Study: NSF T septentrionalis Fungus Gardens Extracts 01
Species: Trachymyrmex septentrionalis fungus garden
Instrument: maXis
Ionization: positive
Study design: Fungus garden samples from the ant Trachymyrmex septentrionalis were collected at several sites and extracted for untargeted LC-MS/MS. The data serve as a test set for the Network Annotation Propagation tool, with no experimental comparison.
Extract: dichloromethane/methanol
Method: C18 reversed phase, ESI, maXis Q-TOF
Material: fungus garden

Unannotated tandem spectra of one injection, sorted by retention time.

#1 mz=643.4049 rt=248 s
above 40% of base peak: 221.1363; 353.2188
10-40%: 177.1133; 199.1251; 263.1455; 265.1641; 311.1986; 415.2509; 459.2946; 479.2408

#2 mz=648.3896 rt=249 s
above 40% of base peak: 177.1120; 645.3490; 645.8624
10-40%: 188.1096; 221.1411; 265.1643; 307.1736; 473.1121; 531.1440; 646.3565

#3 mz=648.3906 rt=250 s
above 40% of base peak: 177.1093; 199.1268; 221.1344; 499.2609; 547.8832; 645.3506
10-40%: 202.1428; 458.5565; 535.2698; 613.3625

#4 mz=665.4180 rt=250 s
above 40% of base peak: 221.1387; 265.1674; 309.1899
10-40%: 210.1163; 284.1853; 327.2023; 353.2141; 393.2077; 459.2818; 617.3582

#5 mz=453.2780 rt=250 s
above 40% of base peak: 196.0878; 221.1399; 262.1267; 305.1611; 349.1861; 393.2084; 419.2165; 420.2310; 437.2319; 438.2430

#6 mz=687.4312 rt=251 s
above 40% of base peak: 177.1131; 221.1384
10-40%: 188.1034; 219.1245; 223.1481; 243.1528; 265.1651; 283.1712; 309.1901; 639.3516

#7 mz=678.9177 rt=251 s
above 40% of base peak: 177.1114
10-40%: 175.0981; 219.1158; 221.1404; 283.1769; 309.1902; 327.2002; 354.2205; 397.2394; 553.1098

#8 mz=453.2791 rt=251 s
above 40% of base peak: 177.1133; 239.1548; 264.0308; 309.1648; 349.1862; 391.1956; 393.2101; 393.3143; 437.2304; 437.2619

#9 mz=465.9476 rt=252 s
above 40% of base peak: 240.1104; 262.1248; 277.0978; 287.1452; 331.1691; 419.2285

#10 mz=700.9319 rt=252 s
above 40% of base peak: 199.1215; 221.1368; 503.3010
10-40%: 177.1114; 201.1133; 219.1278; 261.1336; 265.1739; 309.1851; 683.3835

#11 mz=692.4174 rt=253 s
above 40% of base peak: 177.1109; 221.1386
10-40%: 201.1256; 243.1657; 321.1178; 424.4735; 435.2217; 509.1070; 513.2226; 690.3625

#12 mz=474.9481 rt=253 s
above 40% of base peak: 199.0926; 218.1014; 287.1495; 297.0879; 331.1916; 349.1949; 354.1409; 393.2132; 437.2319; 473.1845

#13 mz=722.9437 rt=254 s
above 40% of base peak: 177.1113; 199.1243; 221.1398; 265.1639; 397.2543
10-40%: 188.1027; 219.1256; 222.1409; 239.1534; 419.3595

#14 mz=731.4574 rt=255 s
above 40% of base peak: 177.1106; 221.1369; 309.2013
10-40%: 168.1027; 199.1202; 210.1124; 243.1501; 331.1694; 353.2207; 523.2656

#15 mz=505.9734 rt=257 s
above 40% of base peak: 177.1154; 273.0202; 283.1664; 287.1491; 301.1331; 305.0022; 329.1868; 419.2305; 446.2188; 450.1832

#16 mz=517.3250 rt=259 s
above 40% of base peak: 177.1130; 349.1745; 400.1879; 424.4720; 435.2142; 437.2298; 451.0579; 482.2609; 491.1730; 514.7792

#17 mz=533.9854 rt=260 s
above 40% of base peak: 177.1108; 188.1051; 221.1343; 262.1238; 479.2547; 481.2653
10-40%: 331.1762; 393.2115; 436.2400; 483.2559

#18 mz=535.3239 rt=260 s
above 40% of base peak: 177.1118; 219.1239; 331.1921; 394.2226; 395.4875; 501.2523; 525.2904
10-40%: 339.6628; 347.1498; 447.2265

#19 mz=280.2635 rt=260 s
above 40% of base peak: 280.2610
10-40%: 189.0550; 189.1679; 194.8587; 200.2060; 215.0921; 223.1140; 227.0848; 257.1116; 263.1379

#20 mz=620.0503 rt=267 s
above 40% of base peak: 177.1115; 188.0983; 190.1210; 221.1427; 616.6741
10-40%: 327.1949; 331.1734; 393.2060; 459.2843; 556.0619

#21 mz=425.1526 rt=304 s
above 40% of base peak: 425.1551
10-40%: 221.1265; 237.1170; 259.0715; 261.0494; 261.0708; 310.1436; 315.6643; 396.2797; 423.1444

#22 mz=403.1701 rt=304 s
above 40% of base peak: 291.2045
10-40%: 188.0967; 209.1231; 214.1417; 283.1119; 284.1241; 292.2160; 295.0999; 315.1155; 403.1671

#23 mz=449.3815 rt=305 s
above 40% of base peak: 225.1940; 337.0247
10-40%: 226.1950; 338.0242; 393.0825
below 10%: 227.0469; 278.9756; 319.1797; 321.1164; 411.0889

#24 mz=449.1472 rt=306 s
above 40% of base peak: 337.0216
10-40%: 338.0280; 393.0839
below 10%: 239.0482; 248.1924; 283.0387; 295.0562; 368.1543; 372.0521; 394.0840

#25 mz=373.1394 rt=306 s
above 40% of base peak: 291.0610; 373.1377
10-40%: 293.0626
below 10%: 220.0280; 222.1308; 234.0686; 282.1740; 290.0517; 292.0603; 308.2774

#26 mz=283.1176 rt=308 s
above 40% of base peak: 178.1232; 192.0919; 196.1327; 206.1081; 206.1595; 228.1403; 237.2052; 238.1254; 269.1835; 281.1507

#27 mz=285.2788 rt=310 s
above 40% of base peak: 177.0847; 183.0780; 205.0853; 210.0546; 211.0253; 219.1444; 220.1451; 230.0661; 237.1070; 269.1752

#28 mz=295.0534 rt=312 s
above 40% of base peak: 177.9939; 196.0038
10-40%: 189.0491; 197.0072; 198.0084
below 10%: 171.1412; 178.0214; 204.0949; 215.1843; 219.0880

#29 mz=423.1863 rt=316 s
above 40% of base peak: 231.0672; 249.0790; 267.0928
10-40%: 185.1030; 219.0977; 245.1313; 250.0868; 357.1252
below 10%: 203.0616; 357.0758

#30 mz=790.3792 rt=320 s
above 40% of base peak: 267.1227; 387.1799
10-40%: 388.1836; 409.1615
below 10%: 268.1266; 281.1024; 286.0968; 346.1246; 369.1699; 389.1864

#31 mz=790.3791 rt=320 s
above 40% of base peak: 267.1223; 387.1795
10-40%: 286.0949; 388.1832; 409.1614
below 10%: 226.0663; 268.1265; 281.1016; 346.1237; 369.1697

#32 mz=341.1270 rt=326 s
above 40% of base peak: 341.1292
10-40%: 175.0128; 194.0944; 256.2634; 259.1058; 273.1712; 277.1128; 279.1251; 306.1176; 323.1113

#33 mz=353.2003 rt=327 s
above 40% of base peak: 271.1225
10-40%: 182.1019; 212.0406; 269.1973; 272.1375; 276.1996; 308.0788; 341.1251; 351.1914; 353.2033

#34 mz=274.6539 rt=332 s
above 40% of base peak: 225.1010; 268.1070
10-40%: 179.1092; 199.1272; 200.1207; 201.1234; 226.1085; 228.0930; 241.1397; 254.2427

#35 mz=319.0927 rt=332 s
above 40% of base peak: 182.0107; 209.0205; 210.0053; 218.0626
10-40%: 190.0681; 211.0038; 212.2392; 238.1727; 258.1163; 291.1012

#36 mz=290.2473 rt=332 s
above 40% of base peak: 290.2469
10-40%: 208.1682
below 10%: 207.1886; 209.1126; 209.1772; 210.2213; 244.2036; 259.2083; 275.2195; 288.2577

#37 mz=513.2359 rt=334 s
above 40% of base peak: 513.2365
10-40%: 285.1006; 303.1117; 413.1482
below 10%: 213.0535; 264.1532; 286.1058; 304.1190; 384.1520; 414.1496

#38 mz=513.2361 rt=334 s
above 40% of base peak: 285.1037; 303.1136; 413.1488; 513.2381
10-40%: 278.1089; 304.1187; 305.1296; 385.1602; 449.2038; 481.2744

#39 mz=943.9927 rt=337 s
above 40% of base peak: 943.9850
10-40%: 572.3411; 597.2151; 602.6691; 617.2115; 641.7086; 770.2879; 809.8249; 833.4166; 912.4493

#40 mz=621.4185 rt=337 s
above 40% of base peak: 621.4200
below 10%: 185.1311; 194.0089; 297.1482; 371.1702; 497.0112; 550.2809; 558.0720; 581.2971; 602.2097

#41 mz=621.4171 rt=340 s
above 40% of base peak: 621.4162
10-40%: 194.0090
below 10%: 190.0732; 250.7331; 251.0809; 302.1950; 315.1899; 455.6966; 494.6922; 591.9924

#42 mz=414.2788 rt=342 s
above 40% of base peak: 237.1295; 315.1739
10-40%: 238.1330; 369.2646
below 10%: 275.0674; 309.1977; 317.1919; 322.1900; 373.1388; 378.2418

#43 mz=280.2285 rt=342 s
above 40% of base peak: 219.0957
10-40%: 165.0235; 205.1005; 206.0993; 220.0850
below 10%: 170.1115; 221.0596; 224.0950; 233.0986; 261.0869

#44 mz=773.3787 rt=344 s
above 40% of base peak: 331.1309; 387.1921
10-40%: 332.1372; 385.2315; 409.1753; 461.1558; 770.4578
below 10%: 275.0641; 385.2054; 473.2964

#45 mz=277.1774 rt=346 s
above 40% of base peak: 177.0478; 219.0966
10-40%: 184.2051; 193.0953; 220.1014; 229.0785; 236.9961; 245.0992; 260.1638; 277.1766

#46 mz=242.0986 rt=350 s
above 40% of base peak: 166.9960; 192.0255; 197.0926; 199.1491; 203.0319; 221.0373

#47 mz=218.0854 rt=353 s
above 40% of base peak: 178.0770

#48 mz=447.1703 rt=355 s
above 40% of base peak: 391.1058
10-40%: 271.1377; 283.0931; 287.1094; 289.1107; 303.1970; 335.0457; 371.1481; 391.6972; 392.1160

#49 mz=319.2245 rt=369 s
above 40% of base peak: 215.1434; 271.2091; 317.2097
10-40%: 197.1315; 198.1318; 201.1299; 211.1472; 216.1472; 253.1932; 272.2057

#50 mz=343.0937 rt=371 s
above 40% of base peak: 261.0146
10-40%: 262.0190; 263.0120
below 10%: 215.9954; 228.0350; 246.1236; 261.0838; 262.1600; 312.7395; 341.2104

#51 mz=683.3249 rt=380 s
above 40% of base peak: 683.3250
10-40%: 667.3336
below 10%: 315.1968; 369.2020; 371.2180; 407.1739; 429.2178; 510.7303; 547.1918; 681.3179

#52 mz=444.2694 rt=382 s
above 40% of base peak: 362.1893
10-40%: 363.1920; 444.2634
below 10%: 217.1021; 284.1370; 343.0796; 360.1751; 361.1836; 364.2021; 428.4264

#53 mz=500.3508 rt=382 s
above 40% of base peak: 267.1384; 401.2495
10-40%: 268.1456; 402.2561
below 10%: 203.1388; 217.0944; 251.1391; 265.0946; 323.1971; 345.1911

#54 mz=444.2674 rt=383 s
above 40% of base peak: 362.1921
10-40%: 360.1765; 363.1949; 364.2028; 444.2693
below 10%: 232.1149; 244.1124; 353.2447; 361.1769; 428.4307

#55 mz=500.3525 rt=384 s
above 40% of base peak: 267.1387; 401.2464; 402.2518
10-40%: 168.9928; 225.0856; 252.1431; 253.1120; 273.1548; 449.0755; 467.2747

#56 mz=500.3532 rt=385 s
above 40% of base peak: 401.2508
10-40%: 267.1380; 321.0294; 323.1953; 402.2525; 436.1653
below 10%: 274.1224; 290.1874; 411.1756; 417.1172

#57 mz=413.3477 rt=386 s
above 40% of base peak: 175.1167; 413.3512
10-40%: 202.0671; 217.0981; 219.1352; 230.0679; 241.1954; 315.1850; 382.2740; 411.1949

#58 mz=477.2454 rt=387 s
above 40% of base peak: 397.1821; 477.2464
below 10%: 187.1562; 246.0435; 246.1909; 301.1289; 335.0053; 398.1865; 432.2041; 475.3231

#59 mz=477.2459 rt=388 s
above 40% of base peak: 477.2450
10-40%: 397.1830
below 10%: 239.1840; 263.1811; 301.0926; 347.2103; 349.1918; 398.1870; 407.0933; 449.2281

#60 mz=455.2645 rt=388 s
above 40% of base peak: 211.1325; 398.3308
10-40%: 229.1411; 251.0617; 335.7229; 353.2465; 380.3132; 395.1514; 405.1427; 455.2626
